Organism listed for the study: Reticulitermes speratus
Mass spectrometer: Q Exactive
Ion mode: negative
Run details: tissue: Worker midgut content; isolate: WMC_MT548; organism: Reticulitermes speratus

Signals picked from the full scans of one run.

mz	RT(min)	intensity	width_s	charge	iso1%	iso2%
884.561	34.28	1.7e4	15	-	-	-
475.811	34.28	1.7e4	32	-	-	-
760.549	34.28	1.6e4	19	-	-	-
222.984	34.28	1.4e4	32	-	-	-
659.548	34.31	2.1e4	32	-	-	-
367.906	34.35	2.4e4	91	-	-	-
399.853	34.35	1.5e4	25	-	-	-
378.980	34.35	1.3e4	27	-	-	-
931.530	34.39	4.3e4	15	1	47	-
306.858	34.39	2.8e4	48	-	-	-
488.827	34.39	2.3e4	32	-	-	-
341.880	34.39	2.2e4	36	-	-	-
317.965	34.39	2.1e4	48	-	-	-
379.935	34.39	2.0e4	52	-	-	-
359.870	34.39	1.6e4	17	-	-	-
699.543	34.39	1.5e4	15	-	-	-
475.985	34.39	1.4e4	19	-	-	-
307.937	34.39	1.3e4	32	-	-	-
634.407	34.42	2.5e4	8	-	-	-
325.862	34.42	1.8e4	19	-	-	-
583.512	34.42	1.8e4	10	-	-	-
264.883	34.42	1.7e4	45	-	-	-
272.967	34.42	1.6e4	50	-	-	-
343.045	34.42	1.5e4	17	-	-	-
520.775	34.42	1.3e4	19	-	-	-
456.861	34.46	3.2e4	62	-	-	-
796.509	34.46	2.7e4	19	-	-	-
764.521	34.46	2.6e4	13	1	63	-
846.546	34.46	2.0e4	13	-	-	-
792.539	34.46	1.8e4	8	-	-	-
343.124	34.46	1.6e4	41	-	-	-
308.960	34.46	1.3e4	30	-	-	-
433.870	34.49	2.4e4	30	-	-	-
353.895	34.49	2.3e4	43	-	-	-
229.874	34.49	2.1e4	48	-	-	-
391.851	34.49	2.0e4	36	-	-	-
812.482	34.49	2.0e4	15	-	-	-
407.861	34.49	2.0e4	17	-	-	-
698.511	34.49	1.9e4	10	-	-	-
437.989	34.49	1.6e4	30	-	-	-
